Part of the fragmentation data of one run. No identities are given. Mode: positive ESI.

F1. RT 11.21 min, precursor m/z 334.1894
69.0703|6, 85.0636|8, 86.0628|8, 91.0523|10, 92.0590|8, 98.0603|41
104.0714|5, 105.0690|6, 119.0860|20, 121.1031|11, 129.0719|5, 133.1228|9
143.0822|8, 145.0987|17, 147.0811|36, 160.0981|5, 161.0935|17, 164.1156|5
175.1468|11, 185.1311|10, 187.1422|12, 203.1414|84, 204.1389|51, 205.1445|5
213.1249|5, 221.0827|5, 231.1344|49, 232.1319|100, 233.1396|14, 272.1988|8
288.1933|16, 289.1955|5, 298.1754|13, 306.2041|7, 316.1906|5, 317.1841|5

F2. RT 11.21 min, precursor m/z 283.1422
69.0666|3, 73.0264|6, 81.0686|6, 83.0103|4, 83.0506|3, 85.0648|50
93.0713|6, 101.0235|79, 105.0677|9, 107.0857|6, 109.0614|3, 119.0851|6
121.0650|8, 121.1046|5, 123.0779|3, 126.0837|4, 131.0852|3, 133.1007|5
135.0802|5, 137.1339|3, 147.0849|3, 148.1137|3, 159.1140|4, 163.0793|6
177.0874|8, 177.1296|9, 179.0947|4, 181.0884|3, 185.0815|100, 186.0848|15
205.1200|37, 206.1256|11, 219.1380|4, 247.1318|3

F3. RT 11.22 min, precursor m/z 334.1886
69.0707|8, 81.0681|5, 85.0656|8, 86.0594|5, 91.0556|10, 93.0685|4
98.0590|39, 119.0850|16, 121.1035|7, 133.1053|9, 143.0815|13, 145.0988|11
147.0793|39, 148.0788|5, 152.0737|5, 161.0937|20, 162.0985|6, 175.1482|9
185.1313|5, 187.1488|11, 203.1410|84, 204.1419|36, 205.1425|9, 214.1223|4
231.1380|51, 232.1346|100, 233.1394|13, 248.1465|4, 270.1870|5, 272.1939|4
274.1873|5, 288.1900|18, 289.1955|5, 306.2115|8, 307.9680|4, 316.1887|12

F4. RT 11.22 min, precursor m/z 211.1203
67.0537|4, 79.0530|5, 81.0689|13, 85.0642|4, 93.0686|15, 95.0480|5
95.0868|12, 105.0728|6, 123.0806|29, 133.0652|13, 137.0659|4, 151.0755|100
152.0753|7

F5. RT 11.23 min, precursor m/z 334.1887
69.0322|4, 69.0705|4, 85.0649|15, 91.0549|8, 98.0595|44, 105.0670|4
119.0847|19, 121.1020|6, 133.0999|8, 143.0870|5, 145.0982|12, 147.0815|22
148.0850|4, 161.0948|21, 162.0998|6, 175.1467|5, 185.1307|10, 187.1433|16
189.0879|5, 203.1428|82, 204.1402|26, 205.1568|6, 231.1381|77, 232.1342|100
232.2104|5, 233.1363|19, 233.1868|3, 248.1701|4, 270.1788|7, 271.1923|4
288.1959|29, 289.1995|9, 298.1857|8, 306.2024|6, 316.1894|12, 316.2494|3

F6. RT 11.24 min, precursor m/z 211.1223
77.0366|4, 79.0539|5, 81.0697|11, 91.0532|3, 93.0693|13, 95.0489|7
95.0855|12, 105.0687|7, 123.0813|31, 133.0632|9, 137.0560|7, 151.0754|100
152.0771|12

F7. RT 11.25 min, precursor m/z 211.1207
79.0532|5, 81.0695|11, 85.0626|3, 91.0544|4, 93.0688|13, 95.0488|7
95.0841|14, 105.0696|7, 123.0811|25, 133.0641|10, 137.0610|4, 151.0758|100
152.0796|7

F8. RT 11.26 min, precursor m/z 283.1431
57.0726|4, 69.0695|4, 73.0272|4, 81.0699|4, 85.0650|35, 93.0679|7
95.0856|5, 101.0231|71, 102.0307|4, 107.0848|8, 121.0634|9, 135.0893|4
159.1184|6, 163.0716|3, 177.0924|4, 177.1274|10, 185.0800|100, 186.0836|11
191.1432|5, 205.1203|29

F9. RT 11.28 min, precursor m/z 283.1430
79.0492|8, 81.0754|5, 83.0122|4, 83.0509|5, 85.0646|42, 93.0730|6
101.0246|82, 102.0264|6, 103.0332|3, 105.0683|4, 107.0857|10, 119.0871|5
121.0646|12, 123.1110|4, 135.0774|12, 139.0836|4, 143.0318|3, 159.1236|3
163.0813|6, 167.0708|7, 177.0853|5, 177.1271|12, 179.0708|4, 185.0816|100
186.0842|9, 205.1229|39, 206.1268|4, 247.1336|3

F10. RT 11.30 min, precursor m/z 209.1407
77.0343|4, 79.0514|5, 81.0354|3, 81.0690|12, 85.0611|5, 93.0691|18
95.0465|11, 95.0863|10, 105.0684|8, 109.0643|3, 123.0811|16, 133.0662|7
137.0567|4, 151.0765|100

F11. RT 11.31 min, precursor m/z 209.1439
67.0609|5, 79.0554|7, 81.0443|5, 81.0685|16, 85.0597|6, 91.0580|5
93.0688|19, 95.0853|22, 105.0698|12, 123.0815|38, 124.0869|5, 133.0630|16
151.0751|100, 153.0978|4

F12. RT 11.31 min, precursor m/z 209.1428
79.0520|7, 81.0741|6, 85.0666|11, 93.0693|26, 95.0480|9, 95.0842|12
105.0722|16, 107.0489|7, 109.0604|6, 123.0820|31, 133.0660|14, 151.0763|100

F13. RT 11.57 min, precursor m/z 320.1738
81.0717|5, 85.0644|9, 93.0692|5, 95.0867|6, 107.0977|5, 119.0826|8
135.0758|5, 143.0839|5, 160.0951|5, 161.0975|7, 162.1257|5, 174.1244|5
190.1256|20, 203.1452|11, 204.1089|4, 204.1379|10, 228.2187|5, 231.1366|26
236.1278|6, 246.1877|23, 247.1865|11, 256.2307|4, 274.1809|100, 275.1920|15
292.1733|10, 292.2501|5, 302.2532|5

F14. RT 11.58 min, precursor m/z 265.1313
79.0501|5, 81.0699|6, 83.0496|7, 85.0639|13, 91.0557|13, 93.0745|5
95.0866|5, 97.0614|4, 107.0490|7, 107.0884|5, 119.0901|4, 123.0404|7
125.0344|5, 131.0883|11, 132.0947|5, 133.1062|5, 135.0781|12, 143.0811|5
145.0664|7, 145.0982|9, 149.0906|6, 159.0890|13, 160.0808|9, 160.1070|7
161.1043|5, 163.0670|8, 173.1381|16, 175.1453|4, 177.0911|25, 178.0967|5
183.1138|6, 187.0743|9, 191.1413|8, 201.1286|22, 219.1400|100, 220.1411|18

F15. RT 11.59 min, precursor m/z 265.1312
79.0543|6, 85.0639|14, 91.0531|8, 93.0694|6, 95.0052|3, 107.0487|4
107.0847|8, 111.0381|4, 117.0742|6, 118.0776|3, 119.0875|4, 122.0638|4
131.0866|11, 132.1007|3, 133.0969|5, 135.0802|8, 145.0689|4, 145.0992|4
147.0814|4, 148.0835|3, 149.0941|6, 151.0802|4, 159.0810|10, 163.0732|16
173.1313|22, 177.0897|25, 178.0973|4, 187.0798|5, 187.1045|5, 191.1493|5
201.1277|21, 202.1322|4, 205.0818|7, 219.1393|100, 219.2273|3, 220.1402|21

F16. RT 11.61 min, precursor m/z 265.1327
57.0778|5, 81.0699|13, 83.0503|5, 85.0649|11, 95.0077|6, 105.0705|10
107.0491|5, 107.0844|9, 117.0713|6, 117.0972|4, 119.0895|4, 123.0426|5
123.1011|4, 131.0844|19, 135.0825|11, 143.0822|6, 145.1020|5, 147.0815|4
149.0926|10, 159.0809|18, 163.0723|31, 164.0797|9, 171.0871|4, 173.0854|4
173.1315|22, 174.1362|4, 177.0915|42, 178.0925|10, 181.0826|4, 183.1263|4
187.0729|16, 191.1454|6, 201.1260|20, 202.1426|5, 219.1382|100, 220.1414|19

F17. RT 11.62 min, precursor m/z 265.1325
49.9029|7, 67.0413|5, 69.0672|5, 79.0504|8, 81.0717|6, 85.0650|28
91.0577|6, 93.0705|8, 95.0821|6, 105.0680|7, 107.0480|12, 108.0871|5
117.0690|12, 119.0874|8, 121.0275|8, 131.0865|14, 135.0830|26, 145.0989|8
147.0856|5, 158.1072|6, 159.0794|25, 159.1217|9, 161.1023|6, 163.0750|48
173.1325|34, 174.1363|7, 177.0932|36, 177.1359|7, 178.0935|6, 187.0754|6
191.1382|10, 201.1380|24, 205.0891|7, 219.1372|100, 220.1447|20, 229.1166|6

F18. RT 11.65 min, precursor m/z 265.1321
77.0388|3, 79.0536|5, 85.0647|29, 91.0544|9, 93.0740|4, 105.0694|8
107.0525|8, 107.0890|6, 115.0476|4, 117.0719|7, 119.0863|5, 121.0278|10
131.0857|18, 131.1579|4, 132.0910|4, 133.0986|8, 135.0774|16, 149.1037|4
149.1318|4, 159.0784|7, 161.0722|3, 163.0743|100, 164.0803|11, 173.1314|21
173.1609|5, 177.0905|26, 187.0762|4, 188.0901|3, 191.1432|3, 191.1782|4
201.1268|12, 205.0853|3, 219.1405|42, 220.1383|6, 247.1432|3

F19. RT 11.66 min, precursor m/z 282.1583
79.0545|5, 85.0646|38, 107.0436|5, 117.0762|5, 119.0891|5, 135.0808|16
137.0957|4, 147.0845|4, 163.0744|100, 164.0804|11, 173.1246|11, 177.0882|11
205.0846|6, 219.1340|19, 247.1429|5, 265.1424|9

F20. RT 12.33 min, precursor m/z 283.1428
57.0674|6, 85.0640|29, 93.0713|5, 95.0887|8, 101.0237|100, 107.0835|7
117.0973|5, 135.0775|9, 177.1554|6, 185.0809|86, 186.0887|17, 205.1201|9

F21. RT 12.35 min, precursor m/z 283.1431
79.0645|6, 85.0642|41, 101.0240|71, 101.0659|4, 107.0895|7, 109.0684|8
175.0640|5, 185.0797|100, 205.1195|6

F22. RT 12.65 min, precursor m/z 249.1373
67.0155|6, 81.0713|10, 83.0461|7, 85.0647|34, 91.0564|5, 93.0668|5
95.0135|100, 95.0863|7, 105.0305|5, 105.0676|5, 107.0860|6, 119.0863|21
120.0849|8, 123.0480|5, 141.1206|6, 147.0802|18, 156.1100|5, 163.0752|5
165.0942|6, 175.0745|15, 203.1390|8, 231.1383|10

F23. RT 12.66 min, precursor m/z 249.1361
79.0577|3, 81.0697|3, 83.0461|4, 85.0663|12, 95.0129|100, 119.0817|8
131.0917|4, 133.0597|4, 145.1005|3, 147.0794|12, 161.0453|3, 175.0784|8

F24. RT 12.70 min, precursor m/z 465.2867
85.0631|100, 149.1224|6, 155.1381|10, 211.1237|6, 213.1499|5, 215.1527|5
226.1124|5, 233.1543|10, 248.1877|5, 363.2434|10, 365.1916|15, 365.2856|9
366.2243|6, 381.2515|11, 447.3703|5

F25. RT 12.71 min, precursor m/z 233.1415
57.0726|10, 81.0402|10, 81.0698|22, 83.0841|6, 85.0658|100, 86.0674|7
91.0524|8, 93.0670|9, 95.0127|39, 95.0473|11, 105.0695|7, 107.0543|15
107.0846|8, 109.0262|17, 109.0654|6, 120.0624|11, 121.0576|12, 129.0669|9
130.0763|6, 131.0486|14, 131.0842|22, 145.0994|19, 147.0784|15, 149.0988|8
155.0800|10, 159.0772|18, 161.0951|17, 165.0959|8, 171.1142|6, 173.0977|14
175.0732|11, 182.1214|6, 189.0844|8, 191.1037|6, 215.1510|9, 217.1253|6

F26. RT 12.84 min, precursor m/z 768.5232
376.2573|100, 377.2624|25, 378.2686|3, 393.2850|71, 394.2900|22

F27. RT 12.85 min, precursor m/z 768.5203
376.2581|100, 377.2621|18, 393.2854|72, 394.2826|21, 395.2899|3

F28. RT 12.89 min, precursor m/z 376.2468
208.1416|5, 209.1250|29, 210.1361|8, 218.1268|8, 275.1728|13, 292.2013|52
293.1878|67, 293.2647|8, 294.1956|17, 302.1857|100, 303.1865|17, 358.2567|14
359.2412|8

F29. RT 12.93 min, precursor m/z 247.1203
67.0587|5, 79.0543|5, 81.0668|6, 83.0480|26, 91.0518|13, 93.0669|4
95.0125|100, 95.0849|5, 105.0712|8, 109.0998|11, 110.0715|4, 119.0864|6
119.1130|4, 121.0987|18, 129.0851|5, 133.1011|6, 147.0788|28, 151.0831|6
159.1176|7, 163.1492|5, 229.1228|8

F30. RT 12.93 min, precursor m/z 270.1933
57.0729|4, 69.0686|6, 79.0541|5, 81.0682|8, 85.0641|100, 86.0706|5
93.0703|15, 94.0782|6, 95.0881|5, 97.0988|5, 107.0836|56, 109.1008|6
111.0455|7, 111.0827|4, 125.0941|6, 131.0875|6, 133.1013|22, 135.0799|40
147.1346|5, 149.0926|14, 150.0935|8, 151.1068|12, 152.1202|5, 153.0906|8
157.1042|4, 161.0930|6, 177.1047|4, 253.1786|9

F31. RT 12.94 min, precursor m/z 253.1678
67.0550|18, 69.0688|9, 71.0485|5, 79.0545|31, 81.0702|39, 83.0499|5
85.0369|5, 85.0636|89, 91.0535|22, 93.0691|45, 95.0128|55, 95.0852|24
96.0166|6, 97.0301|8, 99.0080|5, 105.0696|16, 107.0479|5, 107.0850|100
108.0894|6, 109.0637|6, 109.1000|11, 111.0397|11, 111.0861|6, 119.0826|10
121.0975|6, 123.0480|6, 123.1136|8, 125.1015|5, 133.1007|8, 135.0795|47
136.0820|12, 147.0742|5, 147.1181|6, 151.0800|5, 151.1129|9, 191.0720|6

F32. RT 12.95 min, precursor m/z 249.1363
79.0522|5, 81.0327|3, 81.0703|7, 83.0481|33, 93.0671|4, 95.0125|100
96.0161|7, 105.0700|6, 119.0860|5, 121.1004|12, 129.0708|3, 147.0810|17
151.0747|4, 191.0677|5

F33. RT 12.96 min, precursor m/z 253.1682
57.0691|8, 67.0546|19, 69.0704|9, 79.0553|24, 81.0686|41, 82.0739|6
83.0510|6, 83.0870|4, 85.0642|61, 91.0543|21, 93.0699|26, 95.0113|41
95.0482|7, 95.0839|21, 96.0151|5, 97.0317|5, 97.0978|9, 105.0684|15
107.0462|7, 107.0850|100, 108.0875|8, 109.0999|13, 111.0439|4, 111.0780|12
117.0707|4, 121.1008|8, 123.1177|11, 133.1070|9, 135.0821|26, 136.0850|4
139.1235|4, 143.0806|5, 147.1246|4, 149.0992|4, 151.1107|9, 191.0649|9

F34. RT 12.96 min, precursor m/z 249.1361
79.0536|7, 81.0721|4, 83.0490|27, 95.0129|100, 96.0164|5, 105.0682|4
119.0866|5, 121.0999|8, 129.0696|4, 147.0810|21

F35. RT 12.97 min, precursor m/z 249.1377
81.0687|3, 83.0486|38, 91.0522|3, 95.0125|100, 96.0151|9, 119.0854|7
121.1004|8, 129.0700|5, 147.0795|29

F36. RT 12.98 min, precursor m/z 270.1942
57.0695|5, 67.0519|6, 69.0700|4, 79.0526|9, 81.0714|8, 83.0863|3
85.0655|100, 86.0690|6, 91.0586|4, 93.0694|15, 95.0838|6, 97.0376|4
105.0735|4, 107.0871|45, 108.0851|10, 109.1006|14, 111.0766|10, 120.0915|3
121.1070|5, 123.1115|5, 125.0938|9, 127.1134|5, 133.1036|15, 135.0819|46
136.0827|4, 139.0654|4, 141.1302|3, 149.0929|7, 151.1064|6, 153.0941|9
161.0961|5, 167.1040|4, 175.1124|4, 189.1610|5, 235.1604|7, 253.1786|14

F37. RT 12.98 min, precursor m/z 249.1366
79.0543|4, 81.0694|4, 83.0485|35, 91.0544|4, 95.0125|100, 96.0151|5
119.0844|7, 121.0998|8, 129.0693|5, 147.0801|22, 148.0844|3

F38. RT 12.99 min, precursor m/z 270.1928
57.0695|6, 67.0529|5, 69.0694|4, 79.0540|10, 81.0675|6, 85.0646|100
86.0638|4, 91.0549|8, 93.0697|18, 95.0998|4, 107.0853|43, 109.0687|4
109.1008|6, 109.1349|4, 111.0798|8, 119.0832|3, 121.1004|4, 123.1172|12
125.0939|8, 131.0875|4, 133.1002|7, 134.1048|5, 135.0813|39, 136.0787|4
149.1080|3, 151.1126|9, 153.0899|10, 167.1474|4, 180.9914|4, 189.1656|3
197.1305|3, 225.1931|4, 235.1560|3, 235.1862|3, 236.1654|4, 253.1746|13

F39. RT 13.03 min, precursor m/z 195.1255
67.0566|11, 69.0683|21, 77.0400|15, 79.0526|25, 81.0699|7, 83.0508|5
91.0549|28, 92.0577|7, 93.0692|71, 94.0711|9, 95.0841|22, 105.0703|22
107.0863|100, 108.0883|7, 111.0783|18, 117.0784|5, 119.0871|6, 120.0896|7
121.0680|11, 121.1019|49, 129.0646|5, 131.0875|6, 135.0849|9, 135.1130|5
139.0772|6, 144.0919|7, 149.1322|22, 150.1311|5, 159.1156|10, 160.1171|4
177.1223|11

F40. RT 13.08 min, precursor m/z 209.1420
57.0667|15, 69.0683|6, 77.0366|8, 79.0537|23, 81.0714|12, 83.0480|36
83.0864|9, 85.0632|78, 91.0537|23, 93.0681|34, 97.0688|7, 105.0675|50
107.0852|60, 108.0911|9, 109.0650|7, 109.1019|9, 117.0695|7, 119.0846|22
121.0683|6, 121.0989|23, 125.0967|20, 129.0951|7, 131.0865|13, 133.1030|7
144.0943|7, 145.0997|6, 147.1260|9, 148.0904|8, 149.0968|60, 161.0972|17
163.1474|7, 175.1116|59, 176.1181|100, 177.1243|10, 191.1433|80, 192.1463|13

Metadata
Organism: Eremophila obovata
MS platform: micrOTOF-Q II
Preparation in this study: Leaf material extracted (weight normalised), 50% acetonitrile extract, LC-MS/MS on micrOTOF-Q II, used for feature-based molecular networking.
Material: leaf extract
Setting: eremean
Phylogenetic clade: h10
Data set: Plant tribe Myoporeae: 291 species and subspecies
